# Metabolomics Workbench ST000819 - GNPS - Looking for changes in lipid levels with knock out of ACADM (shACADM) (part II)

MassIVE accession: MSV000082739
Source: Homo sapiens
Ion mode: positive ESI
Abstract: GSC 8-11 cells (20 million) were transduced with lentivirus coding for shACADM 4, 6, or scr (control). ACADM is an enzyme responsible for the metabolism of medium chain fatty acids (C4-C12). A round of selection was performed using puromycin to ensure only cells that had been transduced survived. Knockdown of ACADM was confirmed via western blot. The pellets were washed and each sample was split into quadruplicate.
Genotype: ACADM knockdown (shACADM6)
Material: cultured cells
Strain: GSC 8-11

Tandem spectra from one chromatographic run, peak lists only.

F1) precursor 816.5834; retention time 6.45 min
184.0733 ... 9
630.5576 ... 1
631.5646 ... 56
675.5346 ... 30
756.5511 ... 2
758.5688 ... 4
816.5755 ... 100

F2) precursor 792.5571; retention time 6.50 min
184.0728 ... 41
605.5495 ... 5
606.5541 ... 7
607.5573 ... 38
651.5332 ... 100
734.5688 ... 93
790.0450 ... 2

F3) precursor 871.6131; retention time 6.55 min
655.5645 ... 100
854.5889 ... 16
871.6140 ... 14

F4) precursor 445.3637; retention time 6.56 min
97.0992 ... 3
139.0728 ... 7
177.0913 ... 4
181.0813 ... 5
235.1708 ... 3
289.2888 ... 5
307.2928 ... 6
307.3051 ... 3
385.3531 ... 3
399.3615 ... 11
403.3571 ... 9
417.3792 ... 15
427.3564 ... 13
445.3672 ... 100

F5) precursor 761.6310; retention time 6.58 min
86.0980 ... 5
124.9997 ... 12
184.0719 ... 100
184.8562 ... 6
184.9611 ... 6
185.0743 ... 41
496.3394 ... 3
497.3423 ... 5
578.5196 ... 3
759.1487 ... 23

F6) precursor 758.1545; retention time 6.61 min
86.0944 ... 3
184.0723 ... 100
185.0791 ... 7
617.5391 ... 3
736.5922 ... 2
755.6090 ... 4

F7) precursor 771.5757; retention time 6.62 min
184.0734 ... 48
185.0764 ... 5
577.5181 ... 3
599.5006 ... 9
628.5341 ... 8
629.5389 ... 6
630.5438 ... 38
723.4930 ... 14
760.5846 ... 100
761.5884 ... 3
762.5911 ... 2

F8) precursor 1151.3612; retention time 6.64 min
184.0740 ... 5
723.4951 ... 7
748.5900 ... 3
760.5831 ... 87
761.5881 ... 4
782.5649 ... 100
1151.3624 ... 43

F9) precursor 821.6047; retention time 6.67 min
184.0728 ... 16
185.0763 ... 2
605.5502 ... 100
680.5611 ... 4
763.5955 ... 4
804.5732 ... 19

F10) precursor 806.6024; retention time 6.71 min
184.0728 ... 14
578.5231 ... 4
607.5632 ... 1
621.5652 ... 3
665.5516 ... 14
719.5495 ... 3
748.5827 ... 43
786.6012 ... 1
806.5992 ... 100

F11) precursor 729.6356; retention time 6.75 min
264.2694 ... 20
265.2729 ... 15
519.5333 ... 2
530.5290 ... 2
531.5348 ... 12
533.5504 ... 2
548.5419 ... 8
549.5444 ... 43
567.5546 ... 7
711.5969 ... 100

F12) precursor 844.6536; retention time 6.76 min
184.0740 ... 14
658.5837 ... 2
659.5889 ... 15
703.5651 ... 3
786.6005 ... 100

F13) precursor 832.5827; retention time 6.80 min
184.0738 ... 11
604.5397 ... 4
616.5787 ... 4
649.5161 ... 7
745.5542 ... 4
773.5076 ... 9
774.6024 ... 90
815.6050 ... 2
832.5865 ... 100

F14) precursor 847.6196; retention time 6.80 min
184.0738 ... 9
631.5682 ... 94
760.5859 ... 14
774.6104 ... 2
788.6036 ... 2
789.6115 ... 21
830.5911 ... 17
836.6277 ... 2
847.6301 ... 100

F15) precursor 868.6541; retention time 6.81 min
184.0734 ... 8
683.5981 ... 100
810.6014 ... 91

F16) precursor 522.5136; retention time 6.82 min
132.1373 ... 1
252.2704 ... 2
253.2699 ... 3
254.2742 ... 2
264.2682 ... 14
265.2722 ... 29
266.2753 ... 15
282.2809 ... 2
283.2826 ... 4
284.2847 ... 3
298.3485 ... 1
492.5002 ... 1
504.5050 ... 7
522.5167 ... 100

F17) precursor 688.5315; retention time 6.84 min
279.2664 ... 1
297.2421 ... 1
299.2595 ... 3
311.2577 ... 15
313.2730 ... 6
325.2743 ... 12
339.2950 ... 1
364.2628 ... 5
376.2598 ... 4
378.2779 ... 8
390.2776 ... 2
547.5095 ... 11
573.4771 ... 2
688.5226 ... 100

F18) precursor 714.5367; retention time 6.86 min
325.2717 ... 15
337.2736 ... 17
339.2895 ... 6
376.2624 ... 3
378.2752 ... 10
390.2745 ... 6
441.3214 ... 1
448.2790 ... 2
452.3162 ... 1
460.2871 ... 2
555.5162 ... 1
573.5243 ... 14
696.5427 ... 1
714.5433 ... 100

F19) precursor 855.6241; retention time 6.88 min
102.0556 ... 18
307.2966 ... 4
341.3033 ... 3
352.3214 ... 16
389.3051 ... 12
469.2737 ... 2
524.3347 ... 6
570.3177 ... 39
627.5319 ... 46
639.5698 ... 88
768.5540 ... 48
797.6187 ... 17
838.5946 ... 99
855.6242 ... 100

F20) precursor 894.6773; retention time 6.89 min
184.0729 ... 9
617.5831 ... 4
709.6107 ... 21
753.5776 ... 4
836.6163 ... 100

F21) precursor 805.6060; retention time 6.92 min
184.0734 ... 11
520.3040 ... 4
589.5558 ... 10
746.6037 ... 8
747.6098 ... 100
788.5811 ... 12

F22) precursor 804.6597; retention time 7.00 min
184.0734 ... 11
663.5724 ... 5
746.6063 ... 100
804.6538 ... 20

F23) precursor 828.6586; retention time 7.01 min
184.0733 ... 12
387.2896 ... 3
442.3114 ... 2
629.5450 ... 2
687.5703 ... 3
768.5888 ... 2
770.6063 ... 100

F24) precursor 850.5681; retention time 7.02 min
184.0737 ... 23
371.2248 ... 2
634.5855 ... 15
747.4693 ... 3
762.5948 ... 10
763.6042 ... 100
768.5922 ... 6
790.5052 ... 60
791.4911 ... 3

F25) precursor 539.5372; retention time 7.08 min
255.2524 ... 1
264.2673 ... 1
265.2767 ... 1
281.2952 ... 3
282.2874 ... 16
283.2827 ... 21
284.2863 ... 10
299.3051 ... 4
300.3087 ... 8
301.3122 ... 3
311.3116 ... 1
521.5156 ... 3
539.5397 ... 100

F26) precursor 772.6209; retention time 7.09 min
184.0735 ... 29
629.5496 ... 12
630.5536 ... 17
631.5555 ... 100

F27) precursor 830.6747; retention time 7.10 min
184.0730 ... 13
630.5504 ... 3
631.5533 ... 4
645.5831 ... 5
689.6023 ... 10
771.5761 ... 4
772.6178 ... 100

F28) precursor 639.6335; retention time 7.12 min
88.1138 ... 36
264.2587 ... 8
264.2696 ... 8
283.2670 ... 1
311.2868 ... 2
312.2992 ... 4
524.4636 ... 5
524.4860 ... 12
534.5250 ... 34
534.5566 ... 5
538.5189 ... 5
552.5316 ... 17
639.6379 ... 100

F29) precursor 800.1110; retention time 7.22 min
184.0732 ... 32
185.0780 ... 3
627.5415 ... 3
628.5341 ... 7
751.5278 ... 11
752.5260 ... 9
788.6170 ... 79
789.6160 ... 100
800.1082 ... 29

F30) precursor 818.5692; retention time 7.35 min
164.0088 ... 1
184.0743 ... 4
619.6082 ... 3
633.5825 ... 28
677.5524 ... 5
759.5333 ... 1
760.5880 ... 13
775.5270 ... 4
818.5786 ... 100

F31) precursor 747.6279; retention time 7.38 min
184.0737 ... 23
185.0770 ... 4
605.5498 ... 9
606.5533 ... 100

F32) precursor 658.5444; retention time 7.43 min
221.1361 ... 2
239.2358 ... 2
269.2304 ... 2
293.2273 ... 6
311.0504 ... 4
311.2394 ... 10
313.2737 ... 51
385.2715 ... 7
387.2858 ... 2
593.3876 ... 4
623.4495 ... 3
623.4983 ... 30
641.5144 ... 21
658.5399 ... 100

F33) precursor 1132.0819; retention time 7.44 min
264.2682 ... 10
530.5264 ... 9
530.5406 ... 2
548.5389 ... 100
566.5500 ... 47
591.4738 ... 3
681.5856 ... 4
748.6174 ... 3
770.5986 ... 3
1132.0831 ... 35

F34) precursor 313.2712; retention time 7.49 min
57.0377 ... 4
59.0652 ... 3
65.0405 ... 4
91.0558 ... 68
121.0272 ... 6
128.0411 ... 5
141.1254 ... 2
149.0239 ... 82
205.0877 ... 19
239.0816 ... 4
253.2200 ... 2
295.2094 ... 3
296.2312 ... 9
313.2739 ... 100

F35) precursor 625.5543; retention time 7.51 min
59.0603 ... 4
59.0711 ... 4
384.1451 ... 9
440.1972 ... 31
495.2731 ... 28
496.2795 ... 61
551.3268 ... 15
551.3600 ... 7
552.3303 ... 79
608.3882 ... 100
608.4059 ... 61
608.4319 ... 12
625.5475 ... 19

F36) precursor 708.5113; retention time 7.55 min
439.2026 ... 2
495.2653 ... 11
551.3272 ... 15
565.5537 ... 1
566.5598 ... 2
567.5599 ... 14
607.3890 ... 23
663.4517 ... 47
708.5117 ... 100

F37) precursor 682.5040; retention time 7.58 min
496.2685 ... 7
497.2726 ... 8
552.3314 ... 6
553.3354 ... 14
608.3930 ... 6
609.3981 ... 26
664.4528 ... 2
665.4586 ... 100

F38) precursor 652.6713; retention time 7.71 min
59.0637 ... 3
88.1143 ... 13
281.2954 ... 1
299.3065 ... 1
310.3153 ... 1
565.5687 ... 10
589.5734 ... 1
594.5927 ... 1
617.5443 ... 1
652.6692 ... 100

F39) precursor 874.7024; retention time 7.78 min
184.0730 ... 12
689.6406 ... 5
815.5833 ... 3
816.6491 ... 100

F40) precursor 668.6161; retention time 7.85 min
100.1130 ... 11
266.2851 ... 6
293.2167 ... 3
385.2725 ... 100
608.4709 ... 3
633.5391 ... 3
650.6357 ... 8
651.5265 ... 11
668.6085 ... 72

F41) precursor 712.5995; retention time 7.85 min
339.2724 ... 1
339.2890 ... 2
391.3186 ... 1
413.3161 ... 2
439.3407 ... 35
453.3477 ... 1
467.3719 ... 20
523.4714 ... 22
537.4887 ... 2
677.5312 ... 4
677.5638 ... 4
695.5433 ... 2
695.5695 ... 4
712.6032 ... 100

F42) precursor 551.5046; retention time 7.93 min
85.1050 ... 1
239.2322 ... 1
266.2929 ... 1
267.2934 ... 2
284.2834 ... 1
369.2371 ... 1
489.3622 ... 1
495.2841 ... 2
533.5381 ... 1
533.5612 ... 4
551.4996 ... 100

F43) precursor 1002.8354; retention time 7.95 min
149.0226 ... 14
261.1489 ... 6
279.1630 ... 14
313.2715 ... 12
339.2987 ... 8
341.3069 ... 6
391.2837 ... 100
408.3137 ... 7
577.5197 ... 72
595.5325 ... 15
612.5505 ... 60
644.5492 ... 6
944.7020 ... 38
1002.8365 ... 33

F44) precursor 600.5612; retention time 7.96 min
299.2590 ... 3
313.2744 ... 51
327.2898 ... 44
341.3033 ... 5
383.3136 ... 2
415.2603 ... 2
565.5155 ... 100
583.5304 ... 9
600.5576 ... 77

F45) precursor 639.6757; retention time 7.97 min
313.2727 ... 4
314.2768 ... 3
339.2887 ... 50
340.2928 ... 56
365.3039 ... 2
366.3083 ... 3
604.5370 ... 100
622.5440 ... 14

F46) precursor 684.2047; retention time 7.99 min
147.0673 ... 1
207.0317 ... 2
221.0841 ... 4
266.9992 ... 2
281.0517 ... 3
295.1023 ... 1
341.0169 ... 15
355.0690 ... 10
400.9815 ... 2
429.0872 ... 26
445.1203 ... 1
489.0522 ... 1
684.1997 ... 100

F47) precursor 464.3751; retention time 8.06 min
74.0989 ... 78
84.0797 ... 2
88.1120 ... 5
149.0237 ... 6
165.0849 ... 2
165.0958 ... 2
171.1475 ... 7
223.0689 ... 4
343.0154 ... 11
429.3749 ... 20
431.0884 ... 12
447.1235 ... 19
447.3997 ... 6
464.3762 ... 100

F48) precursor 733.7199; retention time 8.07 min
88.1135 ... 25
184.0737 ... 5
313.2721 ... 14
314.2774 ... 14
341.3027 ... 8
342.3105 ... 6
369.3322 ... 5
370.3415 ... 6
420.3230 ... 8
421.3276 ... 12
592.5755 ... 16
628.6025 ... 22
646.6128 ... 11
733.7171 ... 100

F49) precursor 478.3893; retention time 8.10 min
88.0797 ... 4
88.1132 ... 100
264.2673 ... 2
418.8249 ... 2
427.3300 ... 3
427.8305 ... 31
461.2769 ... 2
478.3884 ... 96

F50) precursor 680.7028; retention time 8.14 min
59.0635 ... 1
88.1135 ... 18
309.3255 ... 1
310.3094 ... 2
327.3381 ... 2
495.2647 ... 2
551.3297 ... 2
593.5967 ... 18
607.3903 ... 3
663.4536 ... 12
680.7016 ... 100

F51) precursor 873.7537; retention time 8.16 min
184.0724 ... 14
688.6304 ... 4
815.6989 ... 100

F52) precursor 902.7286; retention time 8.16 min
184.0730 ... 18
717.6730 ... 2
815.6985 ... 31
843.6162 ... 6
844.6781 ... 100

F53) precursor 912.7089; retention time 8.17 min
184.0717 ... 7
197.0798 ... 5
825.5812 ... 2
854.6953 ... 100
877.6593 ... 3
895.6778 ... 9
912.7194 ... 59

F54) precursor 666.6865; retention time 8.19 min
59.0639 ... 28
74.0980 ... 14
341.3087 ... 21
342.3078 ... 36
343.3103 ... 21
363.2903 ... 12
364.2919 ... 31
365.2957 ... 26
551.5023 ... 20
593.5999 ... 53
630.6211 ... 13
631.5582 ... 92
648.6279 ... 100
649.5632 ... 53

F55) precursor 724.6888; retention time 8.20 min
59.0636 ... 5
89.1141 ... 1
132.1389 ... 24
278.2444 ... 1
361.2856 ... 1
644.4863 ... 1
664.4691 ... 2
666.6362 ... 4
679.4163 ... 1
681.5074 ... 1
689.6172 ... 2
707.4945 ... 1
707.5977 ... 1
724.6978 ... 100

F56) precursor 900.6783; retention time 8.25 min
633.6376 ... 1
695.6224 ... 1
715.6594 ... 14
717.6174 ... 2
794.6821 ... 1
795.6710 ... 1
795.6993 ... 3
813.6923 ... 2
840.5681 ... 4
840.6829 ... 2
840.7026 ... 1
841.6118 ... 8
842.7009 ... 3
900.6766 ... 100

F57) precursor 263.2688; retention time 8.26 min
82.9995 ... 3
86.0981 ... 14
101.0097 ... 4
104.9915 ... 3
132.1384 ... 100
143.0525 ... 6
146.1547 ... 3
203.0722 ... 2
203.1133 ... 4
263.2681 ... 35

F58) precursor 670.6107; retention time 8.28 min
268.3020 ... 3
385.2719 ... 59
387.2911 ... 1
653.5534 ... 5
670.6041 ... 100

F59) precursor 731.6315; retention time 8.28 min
59.0633 ... 6
184.0726 ... 10
185.0760 ... 1
341.2675 ... 2
392.2885 ... 2
577.5123 ... 2
590.5484 ... 2
590.5621 ... 3
616.5945 ... 1
686.6313 ... 2
706.6220 ... 2
713.5441 ... 2
713.6025 ... 3
731.6272 ... 100

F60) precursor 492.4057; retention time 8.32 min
88.1126 ... 3
102.1287 ... 100
149.0237 ... 5
251.0466 ... 5
307.1108 ... 10
325.2285 ... 3
363.1723 ... 21
391.2932 ... 5
419.2311 ... 42
475.2877 ... 25
475.3187 ... 9
475.4020 ... 9
475.4138 ... 3
492.4037 ... 76

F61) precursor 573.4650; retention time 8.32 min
59.0630 ... 20
285.2382 ... 4
286.2459 ... 8
313.2734 ... 35
314.2759 ... 28
538.5282 ... 100
556.5060 ... 2
556.5392 ... 65
573.4639 ... 97

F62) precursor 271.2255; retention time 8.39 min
59.0645 ... 15
81.0721 ... 30
97.1065 ... 13
116.0721 ... 21
127.9507 ... 75
170.1196 ... 26
187.1478 ... 100
217.1922 ... 59
229.1598 ... 50
253.2134 ... 94
254.1441 ... 89
254.1745 ... 48
254.1932 ... 42
254.2135 ... 21

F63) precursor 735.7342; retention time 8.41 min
88.1139 ... 36
264.2679 ... 6
282.2788 ... 1
612.6124 ... 3
630.6161 ... 31
648.6274 ... 16
735.7327 ... 100

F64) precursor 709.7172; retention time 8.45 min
59.0641 ... 2
88.1136 ... 23
264.2690 ... 3
282.2774 ... 1
604.6006 ... 16
622.6179 ... 7
630.6118 ... 1
632.6031 ... 1
632.6334 ... 1
633.6328 ... 1
648.6309 ... 1
650.6343 ... 1
709.7156 ... 100

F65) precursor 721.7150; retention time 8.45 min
59.0634 ... 1
74.0988 ... 10
264.2687 ... 13
282.2780 ... 2
451.2090 ... 1
580.5246 ... 2
586.5803 ... 2
604.6050 ... 25
606.5598 ... 10
612.6106 ... 7
622.6150 ... 11
630.6174 ... 50
648.6278 ... 18
721.7152 ... 100

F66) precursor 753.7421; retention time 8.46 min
88.1146 ... 4
132.1383 ... 100
350.3406 ... 2
362.2803 ... 2
389.3220 ... 6
393.2871 ... 3
612.5319 ... 3
671.5456 ... 8
671.6135 ... 39
736.5854 ... 4
753.7464 ... 94

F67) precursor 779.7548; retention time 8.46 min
132.1382 ... 100
221.0510 ... 3
462.3062 ... 3
473.3347 ... 3
474.3302 ... 7
492.3455 ... 4
606.5621 ... 4
744.6190 ... 20
744.6494 ... 6
762.6216 ... 3
779.7585 ... 78

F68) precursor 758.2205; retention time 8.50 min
147.0647 ... 1
207.0329 ... 1
221.0849 ... 3
267.0002 ... 1
281.0511 ... 13
295.1068 ... 1
326.9685 ... 1
341.0175 ... 5
355.0691 ... 4
415.0365 ... 4
429.0891 ... 7
503.1064 ... 11
741.1984 ... 1
758.2218 ... 100

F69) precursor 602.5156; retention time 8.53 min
88.0740 ... 1
88.1132 ... 34
361.3269 ... 3
602.5231 ... 100

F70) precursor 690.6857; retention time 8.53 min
59.0634 ... 9
287.2406 ... 1
310.3120 ... 2
341.3110 ... 2
350.3435 ... 1
353.3549 ... 5
361.2741 ... 1
369.3376 ... 2
575.4987 ... 11
632.6318 ... 1
655.5706 ... 3
673.4898 ... 2
673.5804 ... 1
690.6803 ... 100

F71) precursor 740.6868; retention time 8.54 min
59.0646 ... 5
88.1150 ... 2
132.1346 ... 1
313.2772 ... 1
350.3237 ... 1
369.3529 ... 2
414.2656 ... 1
443.3002 ... 1
467.3717 ... 4
599.5135 ... 4
635.6373 ... 1
653.6529 ... 2
672.6302 ... 2
740.6814 ... 100

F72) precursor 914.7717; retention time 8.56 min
88.1137 ... 4
184.0743 ... 2
282.2779 ... 3
535.4891 ... 1
672.6174 ... 1
832.6262 ... 1
851.6093 ... 3
854.5845 ... 1
854.6100 ... 3
856.6077 ... 2
856.7150 ... 11
866.7111 ... 1
870.5900 ... 2
914.7729 ... 100

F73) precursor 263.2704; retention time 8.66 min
86.0978 ... 14
101.0088 ... 2
104.9911 ... 2
114.1261 ... 2
132.1377 ... 100
143.0554 ... 5
146.1544 ... 3
203.0757 ... 4
203.1145 ... 5
263.2687 ... 23

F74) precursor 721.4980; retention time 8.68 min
59.0621 ... 2
184.0758 ... 2
396.3246 ... 2
423.3564 ... 1
424.3531 ... 1
451.2116 ... 2
579.5071 ... 1
579.5387 ... 2
580.5448 ... 5
602.5197 ... 1
606.5501 ... 19
630.6111 ... 3
676.6847 ... 1
721.4973 ... 100

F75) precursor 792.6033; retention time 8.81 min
88.1138 ... 7
143.1176 ... 5
143.1579 ... 1
605.5499 ... 3
606.5457 ... 2
606.5746 ... 2
607.5579 ... 15
647.5540 ... 2
651.5348 ... 10
672.6193 ... 6
732.6299 ... 7
739.5412 ... 3
774.7573 ... 2
792.5974 ... 100

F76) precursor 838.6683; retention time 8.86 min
363.2883 ... 12
391.3174 ... 2
448.3542 ... 2
476.3865 ... 9
486.2955 ... 1
653.5431 ... 10
697.6471 ... 6
761.5092 ... 3
761.5821 ... 1
773.5333 ... 1
778.6072 ... 2
779.6058 ... 1
791.5624 ... 1
838.6584 ... 100

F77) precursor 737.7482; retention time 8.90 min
88.1138 ... 35
264.2685 ... 4
602.6182 ... 1
614.6230 ... 2
632.6315 ... 28
650.6451 ... 11
737.7465 ... 100

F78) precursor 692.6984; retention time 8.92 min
59.0640 ... 8
577.5176 ... 49
634.6496 ... 1
675.4939 ... 4
692.6992 ... 100

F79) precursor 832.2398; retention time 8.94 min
184.0728 ... 6
221.0843 ... 3
266.9983 ... 1
281.0509 ... 6
295.1029 ... 1
341.0183 ... 2
355.0688 ... 21
400.9854 ... 1
415.0365 ... 2
429.0886 ... 3
503.1084 ... 3
577.1301 ... 2
815.2126 ... 1
832.2402 ... 100

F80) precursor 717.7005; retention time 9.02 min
59.0638 ... 4
184.0716 ... 3
350.3423 ... 14
351.3478 ... 1
379.3663 ... 2
380.3731 ... 1
430.3773 ... 1
576.5034 ... 2
602.5262 ... 3
682.6046 ... 1
687.6749 ... 18
699.6732 ... 2
700.6001 ... 10
717.6898 ... 100

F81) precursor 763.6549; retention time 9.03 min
59.0640 ... 22
88.1146 ... 13
184.0734 ... 63
264.2699 ... 9
278.2878 ... 10
350.3448 ... 8
578.5267 ... 26
628.6456 ... 11
646.6495 ... 100
658.6552 ... 22
664.6550 ... 38
676.6503 ... 19
718.6860 ... 7
746.7100 ... 18

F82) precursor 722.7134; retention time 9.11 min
59.0641 ... 9
369.3349 ... 2
369.3530 ... 3
397.3317 ... 2
451.3693 ... 2
453.3961 ... 3
603.5240 ... 5
607.5576 ... 10
646.6643 ... 2
687.6060 ... 2
705.4974 ... 7
705.5975 ... 2
705.6206 ... 2
722.7144 ... 100

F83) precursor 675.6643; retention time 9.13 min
360.3513 ... 40
640.6259 ... 100
658.6388 ... 5
675.6633 ... 12

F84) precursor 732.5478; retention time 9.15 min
74.0996 ... 2
88.1128 ... 4
125.0010 ... 1
184.0721 ... 18
337.2309 ... 1
429.3606 ... 1
696.5707 ... 1
696.5988 ... 1
697.6418 ... 1
715.5505 ... 1
715.6087 ... 1
730.2009 ... 1
732.5521 ... 100

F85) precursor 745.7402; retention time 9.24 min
88.0765 ... 7
88.1136 ... 41
184.0728 ... 1
604.5342 ... 4
630.5436 ... 2
630.5629 ... 1
745.7337 ... 100

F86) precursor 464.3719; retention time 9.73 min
74.0982 ... 81
88.1138 ... 5
102.1232 ... 2
149.0168 ... 2
165.0884 ... 2
181.0942 ... 2
207.0311 ... 2
343.0235 ... 2
418.3721 ... 4
429.3759 ... 13
447.1324 ... 3
447.3871 ... 4
464.3729 ... 100

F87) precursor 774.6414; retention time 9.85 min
165.0906 ... 15
269.2251 ... 6
429.3714 ... 7
453.4292 ... 5
481.4023 ... 18
501.4295 ... 3
697.5931 ... 9
757.6121 ... 100
774.6376 ... 22

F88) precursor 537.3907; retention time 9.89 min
146.1530 ... 1
197.0783 ... 4
199.1075 ... 1
281.0444 ... 2
281.2896 ... 2
282.0522 ... 2
282.2776 ... 5
299.3042 ... 1
299.3198 ... 1
519.2883 ... 2
519.3719 ... 1
537.3923 ... 100

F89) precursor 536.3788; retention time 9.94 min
88.1112 ... 2
118.1245 ... 4
146.1528 ... 15
197.0846 ... 17
198.0820 ... 5
210.1588 ... 2
281.0506 ... 44
326.9602 ... 8
341.0105 ... 6
399.2024 ... 3
415.0239 ... 8
441.1265 ... 14
503.1176 ... 19
536.3824 ... 100

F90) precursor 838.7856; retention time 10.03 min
59.0645 ... 14
88.1141 ... 100
521.4659 ... 7
523.4807 ... 11
540.4996 ... 6
564.5107 ... 6
565.5115 ... 5
577.5133 ... 10
653.5500 ... 41
761.5014 ... 22
773.5323 ... 10
773.5546 ... 9
791.5502 ... 20
803.5911 ... 6

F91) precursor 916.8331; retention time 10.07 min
88.0780 ... 1
88.1133 ... 13
551.4979 ... 1
579.5358 ... 3
601.5160 ... 1
916.8252 ... 100
